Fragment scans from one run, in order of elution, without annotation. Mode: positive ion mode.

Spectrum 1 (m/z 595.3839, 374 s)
145.0992:757 171.0543:908 193.1269:847 206.1261:878 220.1884:908 271.1496:999 375.2572:908 426.1600:847 435.3232:817 441.3031:908 456.2999:817 481.3703:787 587.7239:968 593.2965:787

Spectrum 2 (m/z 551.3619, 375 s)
121.0620:45 124.0811:79 154.1005:45 159.0788:69 217.0607:49 220.1366:47 243.9417:45 287.9284:47 405.1094:51 537.3417:53 549.2985:53 549.3489:59 549.3802:57 551.3571:999

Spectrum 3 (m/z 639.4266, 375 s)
134.9557:543 135.0846:565 263.0637:630 285.1893:586 415.2309:630 443.1825:630 452.7299:652 453.1975:608 460.2913:652 505.1716:565 541.6551:999 623.3969:565 627.3335:630 637.3629:738

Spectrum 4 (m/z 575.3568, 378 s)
119.0870:69 201.1289:69 276.1627:79 282.1475:71 371.2453:76 387.2953:82 399.2467:76 514.3176:84 521.1312:71 533.9384:79 572.8539:87 573.3391:99 573.3873:82 575.3593:999

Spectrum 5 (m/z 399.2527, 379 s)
111.0813:126 206.8132:88 207.1397:85 245.0806:85 336.9788:104 339.0537:104 348.1905:113 351.6849:91 369.1608:88 377.0169:170 397.2425:123 397.2993:120 397.3465:104 399.2491:999

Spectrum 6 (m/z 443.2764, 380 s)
121.1033:97 141.0178:78 171.1262:81 213.1706:97 271.1701:113 351.9695:75 354.0080:85 368.1143:110 378.2201:85 395.2748:85 431.6574:110 441.3283:138 441.3726:78 443.2774:999

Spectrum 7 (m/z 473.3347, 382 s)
185.1337:139 187.0862:111 280.2643:97 374.2872:90 379.1598:90 395.2081:114 413.1301:90 440.3389:97 455.3119:104 455.4047:114 457.2871:94 458.3367:94 465.1281:90 473.3320:999

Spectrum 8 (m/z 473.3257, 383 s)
145.1000:807 187.1474:574 195.1758:574 248.1300:552 299.2724:552 345.9514:786 396.2481:616 405.1949:807 409.1125:531 415.1839:552 437.0342:574 447.7146:637 471.2350:999 471.3508:680

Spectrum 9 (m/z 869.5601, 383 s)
120.0836:61 160.0067:53 172.0962:56 241.0411:56 275.0563:53 278.1602:66 313.2145:58 343.1660:79 345.2004:104 373.2084:64 719.4692:64 779.0024:81 811.4341:66 869.5568:999

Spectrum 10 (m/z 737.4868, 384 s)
87.0470:75 161.1047:52 274.0619:67 297.2159:65 393.2601:52 415.2358:59 503.1216:65 544.4070:61 547.1301:65 621.8925:71 734.9522:69 735.4426:91 735.4849:67 737.4883:999

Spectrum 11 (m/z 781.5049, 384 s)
133.0869:82 169.0603:67 253.1864:79 273.0479:70 281.1701:76 323.1024:113 411.3208:94 413.9035:73 416.3452:110 423.1904:104 719.4529:73 748.2550:116 779.5276:73 781.5065:999

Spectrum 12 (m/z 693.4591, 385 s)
121.0835:56 221.1353:60 250.1632:58 251.0820:56 372.1200:58 433.2406:69 579.3304:63 662.1420:56 667.6353:60 677.9796:63 690.4293:58 691.4351:71 691.7327:77 693.4583:999

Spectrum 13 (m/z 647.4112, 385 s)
171.0841:149 203.1227:156 264.9590:149 286.0180:184 322.9328:170 330.9384:156 339.2200:156 391.1767:156 508.2932:205 578.0253:163 603.9967:156 644.0177:475 644.9431:156 647.4139:999

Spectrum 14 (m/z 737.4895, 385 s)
136.9206:62 151.0665:60 159.0794:57 175.1035:72 177.1182:72 330.1784:60 401.2347:67 404.1046:62 411.0121:69 561.8087:64 612.2833:67 735.4256:98 735.5285:60 737.4824:999

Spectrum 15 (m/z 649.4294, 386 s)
133.0998:63 206.1294:72 260.9846:57 277.3007:59 355.2172:63 431.0895:76 473.3750:67 489.0457:67 569.8677:61 588.7487:63 633.3549:67 647.3353:86 647.4069:370 649.4288:999

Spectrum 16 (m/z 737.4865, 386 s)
144.0968:98 164.1613:100 209.1185:106 284.0168:98 534.1794:106 535.0782:92 553.1050:74 662.3901:118 726.0554:86 726.4788:86 732.3736:83 734.4365:210 735.4296:74 737.4808:999

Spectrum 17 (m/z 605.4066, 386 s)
136.9652:83 145.0745:83 173.0895:83 184.1039:80 188.1076:83 191.0596:80 350.1212:92 408.9868:107 427.3584:89 453.6784:92 556.9938:86 602.7336:110 603.3796:104 605.4000:999

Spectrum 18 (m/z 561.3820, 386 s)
109.1040:50 147.1133:71 151.1167:45 172.1302:48 191.1395:44 233.1894:48 336.0239:44 385.4053:118 396.6583:48 497.1178:61 511.3469:48 513.3574:83 559.3196:88 561.3805:999

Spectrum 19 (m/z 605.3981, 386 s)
85.0688:826 140.9857:587 177.0101:587 180.1069:674 280.9902:587 290.1810:999 361.2204:543 450.1787:695 509.1934:674 556.5891:608 577.1727:587 582.8245:565 603.3616:847 603.4075:891

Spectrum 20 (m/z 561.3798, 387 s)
97.0948:38 105.0655:37 133.0869:39 151.0844:33 227.0531:53 293.2111:76 298.6778:49 307.2549:46 321.1473:46 343.1957:40 381.3371:87 399.3755:89 535.8013:35 561.3799:999

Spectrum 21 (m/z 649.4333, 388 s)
135.1183:148 155.1450:73 167.0327:81 244.9271:109 323.1786:103 373.2492:87 405.2507:75 425.3356:75 434.2403:70 513.1492:67 611.4706:84 631.8639:73 647.4159:170 649.4240:999

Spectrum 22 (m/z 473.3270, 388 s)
135.1173:124 187.1119:47 195.0751:42 200.1645:48 343.1461:53 345.3361:52 360.8114:73 387.1817:44 437.3552:53 448.2701:50 453.2948:42 457.3006:44 471.3421:44 473.3258:999

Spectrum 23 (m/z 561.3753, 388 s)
135.1229:78 174.9905:66 201.0285:104 292.2257:66 383.6659:54 392.2180:64 399.3698:69 419.2932:62 445.2651:62 481.3343:90 483.3582:52 485.2635:54 507.9999:66 561.3741:999

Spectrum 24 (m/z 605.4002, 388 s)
137.0954:55 161.0911:52 211.1239:78 221.1558:71 333.1988:95 335.1313:52 339.1622:52 362.8872:81 369.1501:83 429.3602:62 433.7954:57 442.2152:59 452.1568:52 605.4045:999

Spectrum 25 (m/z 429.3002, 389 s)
135.1175:666 137.0858:640 163.0032:692 175.0176:589 216.1422:614 235.1713:692 327.3371:640 342.1352:845 365.1060:692 369.0882:666 409.3334:896 411.3650:999 417.8445:769 427.1171:819

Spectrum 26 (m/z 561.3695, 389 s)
123.0762:72 291.9369:69 357.2428:72 358.9550:72 385.0975:75 400.2252:90 435.3120:75 439.1148:69 446.0116:127 478.2809:107 543.8015:75 559.3578:139 559.3919:72 561.3753:999

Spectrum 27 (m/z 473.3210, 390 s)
113.0600:96 132.0869:102 177.1492:155 191.1857:89 215.1018:96 229.1538:112 311.1906:89 347.2550:102 359.0927:92 413.1574:89 457.3727:129 457.7252:115 471.3447:109 473.3249:999

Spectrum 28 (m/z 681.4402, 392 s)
114.0955:71 154.1205:79 265.2498:76 300.2489:81 328.1949:68 357.1766:111 406.2755:68 498.9666:73 502.2724:90 545.0251:79 605.4223:68 679.4065:79 679.4771:76 681.4371:999

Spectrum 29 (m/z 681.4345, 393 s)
127.0373:58 127.1121:49 153.1226:62 161.0965:49 184.0818:58 234.2214:49 349.2140:53 355.2265:51 362.9026:53 463.2191:51 493.3284:64 577.4428:49 679.4340:175 681.4344:999

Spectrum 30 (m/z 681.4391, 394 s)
167.1108:53 184.0711:53 211.0989:53 223.0910:58 333.1490:53 357.2738:55 413.1601:60 446.2938:83 502.9379:68 540.9669:55 625.5521:55 663.4224:70 679.4183:250 681.4313:999

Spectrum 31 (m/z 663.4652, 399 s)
139.0724:61 187.1509:54 227.1362:82 320.2503:56 384.3779:75 410.3165:63 441.3031:68 442.7038:68 508.2806:68 518.2554:56 527.8260:70 661.3984:126 661.4791:110 663.4718:999

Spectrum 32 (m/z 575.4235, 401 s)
173.1341:582 213.1682:291 253.2993:291 257.0210:291 291.1843:252 395.3303:242 395.3725:795 413.3791:999 512.3010:242 512.7985:465 541.0045:456 557.3870:233 558.4573:262 573.2736:233

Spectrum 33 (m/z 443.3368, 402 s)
95.0855:50 119.0837:72 121.0954:50 125.1345:55 127.1158:50 181.0888:79 214.1297:103 221.1441:55 225.1224:53 227.0609:72 257.2314:67 336.1661:67 363.0772:60 443.3367:999

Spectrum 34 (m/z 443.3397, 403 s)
81.0687:59 108.0931:50 149.1265:45 170.9560:55 172.8740:45 189.1259:91 219.2106:47 223.0606:47 360.2518:50 399.1577:57 401.0454:50 418.2615:52 441.3342:207 443.3354:999

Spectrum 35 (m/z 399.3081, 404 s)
108.9166:48 109.1028:50 143.0694:50 239.0830:63 247.9182:48 283.0855:54 313.9899:54 336.9998:80 353.2740:54 355.2104:57 366.9872:50 368.0115:65 377.0092:147 399.3047:999

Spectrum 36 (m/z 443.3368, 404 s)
95.0820:113 147.1301:67 151.1097:67 151.1228:74 157.0990:57 167.1471:81 212.1572:77 254.1747:74 326.2806:62 344.8252:74 387.2581:67 409.3224:67 435.3258:65 443.3411:999

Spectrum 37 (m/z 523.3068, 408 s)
171.1180:52 209.1188:48 213.1155:56 219.1224:56 228.1064:58 235.1304:62 249.1486:48 305.1823:54 450.7148:65 487.3475:50 487.7113:58 498.0299:58 521.3336:125 523.3107:999

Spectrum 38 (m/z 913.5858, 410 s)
131.0658:32 184.0831:33 268.1393:27 420.2253:37 424.0634:35 459.1209:31 545.3997:33 724.4404:41 790.5496:30 894.1217:33 905.2603:28 909.6221:32 910.6847:28 913.5837:999

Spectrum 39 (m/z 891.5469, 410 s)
136.1061:45 220.0465:39 347.3054:53 359.2503:38 364.9773:51 399.2114:48 541.3144:35 549.2701:38 627.3865:36 651.3456:53 824.0517:35 825.5571:45 874.6040:38 891.5430:999

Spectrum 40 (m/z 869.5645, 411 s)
125.0549:33 247.1498:38 293.1164:42 421.2755:34 427.3265:42 479.2708:34 573.1555:31 575.2681:30 631.4307:36 777.9783:31 830.2665:44 866.5250:42 867.5738:68 869.5623:999

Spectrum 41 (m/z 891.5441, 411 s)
159.0838:46 342.3107:41 363.2038:39 376.8942:39 479.2861:42 533.3099:62 697.4944:46 703.5749:42 711.4808:48 752.9945:58 813.5593:41 873.6158:46 875.4963:50 891.5419:999

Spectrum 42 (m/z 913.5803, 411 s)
87.0422:58 89.0652:72 141.0570:56 200.0804:48 375.2480:48 453.3054:48 467.9387:51 473.3398:51 621.3698:48 637.1639:55 667.2283:53 709.5028:53 847.4662:55 913.5839:999

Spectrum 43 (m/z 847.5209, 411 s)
133.0660:47 175.1109:45 219.0989:37 245.1375:40 254.9030:37 430.1770:40 519.3033:68 521.2786:48 661.3388:43 685.7296:57 775.5019:43 794.5719:53 845.4860:50 847.5231:999

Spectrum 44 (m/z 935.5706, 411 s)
283.8906:103 293.0288:96 330.0165:75 377.2271:89 397.1156:82 412.0678:82 443.3970:106 461.2449:110 472.0791:86 473.3326:72 649.0289:75 801.3757:86 904.6652:89 935.5663:999

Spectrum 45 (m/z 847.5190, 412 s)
133.0854:15 218.1484:10 324.1197:9 371.3329:10 390.3136:12 396.3736:10 797.4529:10 829.5744:24 830.5806:19 843.5616:36 843.9997:10 844.5806:10 845.5123:15 847.5161:999

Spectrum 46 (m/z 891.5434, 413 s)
229.1638:43 233.1883:43 405.2397:46 430.2940:60 466.2534:46 485.0206:44 495.3315:52 505.3590:43 572.3992:46 605.0766:43 629.1279:50 658.9222:60 766.0659:41 891.5419:999

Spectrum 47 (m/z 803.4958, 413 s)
113.0967:25 150.1383:20 215.1527:22 243.1133:26 279.2482:25 331.2075:23 371.9648:20 425.1819:21 455.3173:20 478.3480:21 505.8741:26 625.3101:23 799.5399:25 803.4882:999

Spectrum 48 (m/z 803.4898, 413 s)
184.0635:31 186.1292:29 207.0364:33 239.1484:34 311.2258:29 433.3437:33 452.3034:28 464.2601:32 643.5150:32 763.4299:33 799.4905:31 801.4897:52 801.8796:28 803.4924:999

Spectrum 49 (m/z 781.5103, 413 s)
147.0779:52 309.1831:30 321.1577:30 331.1725:28 351.1713:75 372.2932:27 396.3617:34 485.2595:28 487.3085:27 493.3342:35 613.4039:27 760.5301:32 779.5872:30 781.5073:999

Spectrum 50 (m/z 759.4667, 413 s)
133.0856:38 307.1539:21 314.1695:21 343.2128:20 385.1797:25 394.2389:23 414.2637:28 487.3575:26 495.3625:26 507.4795:20 626.6096:23 716.8690:24 757.4220:24 759.4654:999

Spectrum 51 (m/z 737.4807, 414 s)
133.0596:25 133.0854:39 208.9916:25 215.0898:23 368.2773:24 379.2548:22 457.8825:23 511.2718:29 552.5092:30 616.3107:23 638.3199:29 722.4565:24 734.4666:27 737.4825:999

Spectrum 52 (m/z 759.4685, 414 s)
133.0624:31 141.0773:32 160.9236:26 175.1051:25 277.0958:24 325.1454:24 356.9086:24 374.9112:27 427.2751:24 543.0773:26 661.3621:25 694.9366:27 741.5219:42 759.4633:999

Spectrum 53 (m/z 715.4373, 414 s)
107.0707:24 125.0254:23 147.0747:30 188.0641:22 204.9274:28 221.1380:20 229.0771:22 231.0641:25 255.2075:20 340.2154:22 415.2807:27 434.3396:20 479.7362:25 715.4355:999

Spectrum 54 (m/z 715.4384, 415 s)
89.0557:23 101.0589:24 189.1292:19 207.1119:23 240.0695:17 345.2462:24 351.6756:30 374.9933:20 389.3136:27 417.3506:18 655.3374:20 665.8269:24 713.4749:22 715.4401:999

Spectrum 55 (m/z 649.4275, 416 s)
127.9898:22 175.0970:22 177.1209:48 184.0795:69 271.1511:24 321.1602:22 331.1865:19 415.2147:21 425.2248:20 480.3154:25 613.4210:23 646.3893:19 647.4350:21 649.4294:999

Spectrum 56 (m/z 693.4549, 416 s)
88.0448:34 125.0964:32 133.0886:46 134.1065:38 157.0868:33 211.1415:34 263.2307:46 304.1892:45 450.8262:45 469.3301:39 620.3217:34 650.4523:44 691.4761:68 693.4543:999

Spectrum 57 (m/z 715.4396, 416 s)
135.0055:29 271.1194:35 283.1753:30 287.1424:30 289.1732:36 318.0440:28 364.2249:36 380.3395:29 483.3012:33 496.9903:35 644.2787:30 695.8759:58 713.4823:36 715.4363:999

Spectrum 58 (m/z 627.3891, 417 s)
188.0562:22 207.1167:26 243.9422:23 290.9216:21 321.2217:24 333.2020:22 355.2616:22 378.2707:28 416.9853:31 542.0096:26 561.0347:24 624.0329:205 625.4229:43 627.3868:999

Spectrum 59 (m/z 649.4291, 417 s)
133.0799:32 157.0823:25 184.0780:21 313.2367:31 341.0712:19 367.2619:19 411.2860:26 463.3345:32 489.3296:26 577.0640:28 589.3011:22 647.3139:24 647.4714:22 649.4286:999

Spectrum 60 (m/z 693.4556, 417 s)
84.0881:46 162.1368:32 209.0553:30 227.1280:65 362.9316:33 455.2936:29 497.2191:43 505.3436:32 522.3295:30 566.2428:30 579.3533:29 690.3417:44 691.4586:32 693.4545:999
